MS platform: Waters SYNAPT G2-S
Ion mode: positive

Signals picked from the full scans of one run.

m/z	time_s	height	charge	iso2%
427.064	243	4.8e2	-	-
875.229	243	7.2e2	-	-
799.206	243	6.3e2	-	-
113.004	243	4.5e2	-	-
152.115	243	4.0e2	-	-
471.073	243	3.7e2	-	-
910.213	243	7.5e2	1	-
349.099	243	4.2e2	-	-
133.029	243	4.0e2	-	-
263.098	244	7.1e2	-	-
308.981	244	4.3e2	-	-
71.050	244	4.0e2	-	-
349.102	244	4.0e2	-	-
1171.280	245	4.5e2	-	-
324.956	245	3.6e2	-	-
230.241	246	4.0e2	-	-
1097.259	246	5.7e2	-	-
984.229	246	6.8e2	-	-
1059.241	246	4.5e2	-	-
182.186	246	4.0e2	-	-
1131.251	247	6.7e2	-	-
93.000	247	5.7e2	-	-
355.057	247	5.1e2	-	-
103.020	247	4.4e2	-	-
305.295	247	7.8e2	-	-
550.604	247	6.5e2	-	-
411.095	247	6.2e2	-	-
876.223	247	6.1e2	-	-
115.019	247	5.9e2	-	-
689.168	247	4.1e2	-	-
346.167	247	6.8e2	-	-
240.261	247	6.2e2	-	-
613.154	247	7.4e2	-	-
1172.290	249	6.6e2	-	-
835.185	249	4.0e2	-	-
236.988	250	6.5e2	-	-
487.490	250	3.9e2	-	-
799.215	250	6.9e2	-	-
1172.281	250	5.4e2	-	-
515.516	251	8.6e2	-	-
613.162	251	4.8e2	-	-
1170.293	251	6.4e2	-	-
265.044	251	6.1e2	-	-
1024.255	251	7.2e2	1	-
1169.275	251	4.0e2	-	-
1058.253	251	3.9e2	-	-
877.224	252	4.0e2	-	-
308.982	252	3.8e2	-	-
762.179	252	7.0e2	-	-
112.894	252	4.7e2	-	-
237.049	252	4.5e2	-	-
1058.246	253	5.9e2	-	-
538.140	255	5.8e2	-	-
1131.266	256	7.5e2	-	-
873.214	257	5.5e2	-	-
951.229	257	4.0e2	-	-
242.277	257	3.7e2	-	-
910.213	257	5.4e2	-	-
230.241	257	5.3e2	-	-
1057.233	257	4.4e2	-	-
1057.259	257	4.1e2	-	-
427.064	257	4.1e2	-	-
1099.263	257	4.3e2	-	-
950.240	257	7.7e2	-	-
1170.287	257	7.4e2	-	-
538.146	257	4.2e2	-	-
252.027	257	5.6e2	-	-
951.241	259	5.3e2	-	-
550.606	259	3.7e2	-	-
836.196	260	6.2e2	1	-
751.197	260	4.3e2	1	-
1129.272	260	6.7e2	-	-
487.486	260	5.0e2	-	-
1171.296	260	4.4e2	-	-
801.215	261	5.4e2	1	-
613.156	261	8.3e2	-	-
346.167	261	6.6e2	-	-
910.213	261	6.4e2	1	-
950.251	261	3.8e2	-	-
1025.254	261	5.3e2	-	-
336.091	261	4.1e2	-	-
1169.295	262	4.3e2	-	-
1056.231	263	7.7e2	-	-
1054.255	263	7.5e2	-	-
1128.246	263	4.1e2	-	-
252.029	263	6.2e2	-	-
161.043	263	4.8e2	-	-
237.018	263	4.2e2	-	-
762.179	264	8.6e2	-	-
751.201	264	4.7e2	-	-
1171.274	264	6.8e2	-	-
1132.263	264	5.5e2	-	-
447.115	264	4.9e2	-	-
258.271	264	4.2e2	-	-
799.219	265	4.5e2	-	-
538.145	265	3.8e2	-	-
1099.268	266	4.9e2	-	-
984.235	266	5.5e2	-	-
836.192	266	4.4e2	-	-
761.174	267	5.0e2	-	-
463.087	267	4.8e2	-	-
1025.242	267	3.7e2	-	-
1128.251	267	6.5e2	-	-
710.173	267	5.3e2	-	-
983.216	267	5.1e2	-	-
252.029	268	6.4e2	-	-
163.038	268	4.0e2	-	-
876.225	271	7.2e2	-	-
263.097	271	5.4e2	-	-
951.229	271	3.8e2	-	-
1131.260	271	6.4e2	-	-
1022.266	271	7.7e2	-	-
129.035	271	5.0e2	-	-
800.220	271	4.4e2	-	-
152.115	272	4.8e2	-	-
538.144	272	4.8e2	-	-
802.204	273	4.2e2	-	-
836.200	274	6.8e2	-	-
1173.289	274	4.4e2	-	-
1095.257	274	4.0e2	-	-
237.057	274	4.0e2	-	-
950.239	274	8.1e2	-	-
326.367	274	3.7e2	-	-
761.196	274	5.4e2	-	-
1170.279	274	6.4e2	-	-
242.276	274	4.3e2	-	-
141.034	274	7.6e2	-	-
349.100	274	3.8e2	-	-
983.241	275	8.0e2	1	-
1129.250	275	3.7e2	-	-
1171.281	275	7.9e2	1	-
876.214	275	4.6e2	-	-
877.228	275	4.0e2	-	-
1131.267	277	5.9e2	-	-
1058.241	277	4.9e2	-	-
237.018	277	6.1e2	-	-
1098.271	277	7.9e2	-	-
799.220	277	5.1e2	-	-
710.174	277	4.0e2	-	-
910.214	279	6.6e2	-	-
688.167	279	6.1e2	-	-
751.199	279	4.4e2	-	-
550.609	279	4.3e2	-	-
349.102	279	4.2e2	-	-
1099.275	279	3.8e2	-	-
463.087	280	6.2e2	-	-
800.217	280	5.4e2	-	-
230.098	280	5.2e2	-	-
355.057	280	3.7e2	-	-
240.261	280	8.0e2	-	-
237.052	280	7.4e2	-	-
427.064	280	5.5e2	-	-
250.070	280	3.9e2	-	-
253.025	280	5.8e2	-	-
1024.267	280	5.1e2	-	-
836.190	280	4.1e2	-	-
113.003	281	5.4e2	-	-
459.457	281	6.7e2	-	-
801.207	281	6.5e2	1	-
107.015	281	3.9e2	-	-
308.982	281	4.4e2	-	-
427.068	281	3.7e2	-	-
875.230	285	8.3e2	1	-
1057.259	285	8.1e2	-	-
447.115	285	3.8e2	-	-
1097.282	285	7.5e2	-	-
337.083	285	3.8e2	-	-
985.228	285	3.7e2	-	-
1131.259	285	6.3e2	-	-
1098.255	285	5.8e2	-	-
550.604	285	5.1e2	-	-
761.195	287	6.5e2	-	-
762.185	287	7.2e2	-	-
984.228	287	7.2e2	-	-
613.161	287	5.7e2	-	-
1128.276	287	3.8e2	-	-
876.232	287	5.3e2	-	-
230.240	287	4.6e2	-	-
411.098	287	3.7e2	-	-
800.215	288	6.9e2	-	-
1172.285	288	5.3e2	-	-
836.208	288	4.0e2	-	-
459.460	289	4.4e2	-	-
950.238	290	8.6e2	-	-
98.975	290	4.1e2	-	-
237.058	290	3.7e2	-	-
762.179	290	6.1e2	-	-
119.014	290	5.0e2	-	-
411.094	290	4.2e2	-	-
801.214	290	5.3e2	-	-
1025.251	291	5.6e2	1	-
1098.282	291	4.8e2	-	-
951.241	291	5.5e2	-	-
1132.258	291	4.6e2	-	-
104.999	291	4.0e2	-	-
265.042	291	6.8e2	-	-
1131.272	291	4.8e2	-	-
237.049	292	6.0e2	-	-
1058.243	292	4.8e2	1	-
751.194	292	4.8e2	-	-
1171.275	293	7.5e2	-	-
801.207	293	5.7e2	-	-
237.053	293	5.3e2	-	-
103.019	293	5.2e2	-	-
487.487	293	4.6e2	-	-
459.458	295	7.1e2	-	-
949.257	295	3.9e2	-	-
463.087	295	5.2e2	-	-
242.277	295	4.5e2	-	-
1172.297	295	4.3e2	-	-
253.025	297	4.6e2	-	-
876.223	297	6.7e2	-	-
427.065	297	4.2e2	-	-
71.049	297	4.0e2	-	-
1057.259	297	3.7e2	-	-
161.040	298	6.3e2	-	-
1131.264	300	5.6e2	-	-
284.318	300	4.9e2	-	-
1025.258	300	4.8e2	-	-
161.044	300	4.0e2	-	-
983.241	300	5.2e2	-	-
336.087	300	5.9e2	-	-
910.217	300	4.7e2	-	-
538.139	300	6.2e2	1	-
281.042	300	4.9e2	-	-
837.204	300	3.8e2	-	-
252.029	301	5.3e2	-	-
1171.286	301	7.6e2	1	-
1099.264	301	5.5e2	-	-
910.206	301	4.6e2	-	-
236.987	301	4.0e2	-	-
950.248	302	5.5e2	-	-
230.098	302	4.9e2	-	-
710.172	302	4.0e2	-	-
983.213	302	4.8e2	-	-
119.014	302	4.8e2	-	-
876.236	302	3.8e2	-	-
1025.247	302	3.7e2	-	-
1128.269	302	6.5e2	-	-
1056.258	302	5.5e2	-	-
951.237	302	4.9e2	-	-
98.975	302	3.8e2	-	-
1024.254	303	8.4e2	-	-
252.027	303	3.9e2	-	-
835.211	303	5.3e2	-	-
129.034	303	5.3e2	-	-
93.000	303	4.4e2	-	-
801.207	306	7.6e2	-	-
263.097	306	7.3e2	-	-
876.233	306	5.3e2	-	-
133.029	306	4.5e2	-	-
1098.280	306	3.7e2	-	-
801.215	306	3.6e2	-	-
836.188	306	4.7e2	-	-
411.096	307	3.8e2	-	-
799.217	307	6.1e2	-	-
237.058	308	4.3e2	-	-
1131.258	308	7.4e2	-	-
336.089	308	5.2e2	-	-
688.169	308	4.9e2	-	-
240.225	308	3.8e2	-	-
1096.257	308	3.8e2	-	-
761.177	308	7.9e2	-	-
1057.246	308	7.5e2	1	-
1171.298	308	3.7e2	-	-
1128.247	311	4.1e2	-	-
1129.270	311	6.3e2	-	-
877.234	311	3.7e2	-	-
346.167	312	7.7e2	1	-
909.203	312	4.7e2	-	-
297.137	312	3.7e2	-	-
217.044	312	3.8e2	-	-
71.049	312	4.8e2	-	-
1055.228	312	4.2e2	-	-
910.209	312	5.2e2	-	-
538.147	312	4.1e2	-	-
1169.285	313	7.3e2	-	-
984.221	313	6.3e2	-	-
252.030	313	4.3e2	-	-
1056.229	313	5.1e2	-	-
688.170	313	4.9e2	-	-
875.213	313	4.9e2	-	-
876.233	313	4.4e2	-	-
910.220	313	5.4e2	1	-
263.097	314	5.5e2	-	-
799.222	315	5.7e2	-	-
1128.259	315	7.5e2	-	-
1095.276	315	7.7e2	-	-
515.517	315	6.5e2	-	-
336.088	315	5.8e2	-	-
361.081	315	5.5e2	-	-
1132.251	315	4.5e2	-	-
985.229	315	3.9e2	-	-
349.100	315	3.9e2	-	-
141.034	316	8.0e2	-	-
876.231	316	5.1e2	-	-
1057.254	316	4.8e2	-	-
1099.266	317	4.3e2	-	-
1170.287	318	6.7e2	-	-
163.038	318	4.1e2	-	-
1172.285	318	4.4e2	1	-
281.043	318	3.7e2	-	-
265.040	318	4.5e2	-	-
1095.280	320	4.6e2	-	-
455.098	320	4.9e2	-	-
1129.261	320	7.6e2	-	-
835.190	320	4.7e2	-	-
983.215	320	3.9e2	-	-
1170.272	320	3.8e2	-	-
103.020	321	5.0e2	-	-
92.999	321	4.9e2	-	-
487.487	321	5.6e2	-	-
1128.264	321	7.1e2	-	-
550.604	321	4.6e2	1	-
284.322	322	8.4e2	1	-
1058.240	322	5.5e2	-	-
1097.256	322	4.1e2	-	-
81.070	322	3.9e2	-	-
1169.281	322	6.4e2	-	-
688.168	322	4.6e2	-	-
951.238	322	4.4e2	1	-
263.099	322	5.6e2	-	-
875.207	322	3.7e2	-	-
983.217	322	3.7e2	-	-
537.143	322	5.3e2	-	-
119.014	322	6.3e2	-	-
613.157	322	4.8e2	-	-
1057.244	323	7.1e2	1	-
950.247	323	5.5e2	-	-
237.055	323	5.1e2	-	-
836.200	323	4.9e2	-	-
1172.287	323	4.3e2	-	-
802.210	323	4.1e2	-	-
1129.267	324	8.5e2	-	-
1023.262	324	8.2e2	1	61
950.239	324	8.1e2	-	-
908.229	324	6.5e2	-	-
1131.266	326	5.5e2	-	-
349.102	326	4.8e2	-	-
801.220	326	3.9e2	1	-
459.457	326	7.2e2	-	-
550.609	326	3.7e2	-	-
909.220	326	7.8e2	-	-
876.224	326	6.5e2	-	-
182.185	327	6.0e2	-	-
710.174	327	4.5e2	-	-
250.071	327	4.3e2	-	-
1129.253	327	6.3e2	-	-
801.209	327	6.1e2	-	-
1130.274	327	5.3e2	-	-
129.034	327	4.7e2	-	-
1055.235	328	5.1e2	-	-
1095.285	328	3.7e2	-	-
361.080	328	6.1e2	1	-
242.277	328	3.8e2	-	-
240.261	328	6.8e2	-	-
877.222	328	4.4e2	-	-
1169.299	328	3.9e2	-	-
612.161	329	7.1e2	-	-
1128.254	330	7.2e2	-	-
1131.261	330	6.4e2	-	-
455.099	331	3.9e2	-	-
1170.286	331	6.2e2	-	-
346.171	331	5.7e2	-	-
182.186	331	7.8e2	1	-
1057.246	331	6.7e2	-	-
836.192	331	6.3e2	-	-
98.975	331	4.7e2	-	-
877.230	332	3.7e2	1	-
836.202	332	5.8e2	-	-
1173.281	332	3.8e2	-	-
802.207	332	3.7e2	1	-
875.229	333	8.3e2	-	-
537.143	333	4.9e2	-	-
1132.258	333	4.4e2	-	-
346.166	334	8.0e2	-	-
1097.280	334	6.6e2	-	-
237.052	334	5.2e2	-	-
1099.265	334	3.8e2	-	-
455.101	334	3.7e2	-	-
1129.269	334	5.8e2	-	-
263.098	336	6.6e2	-	-
983.221	336	6.7e2	-	-
1172.288	336	3.7e2	1	39
874.236	336	6.6e2	-	-
1131.255	336	4.5e2	-	-
801.209	336	5.9e2	-	-
909.203	336	4.1e2	-	-
751.195	336	3.7e2	-	-
1098.272	336	6.1e2	-	-
237.015	338	4.7e2	-	-
875.232	339	6.4e2	-	-
710.180	339	5.4e2	-	-
487.487	339	4.0e2	-	-
1130.259	341	7.8e2	-	-
129.034	341	5.3e2	-	-
951.242	341	4.1e2	-	-
687.181	341	4.8e2	-	-
751.202	341	4.3e2	1	-
762.176	341	4.4e2	-	-
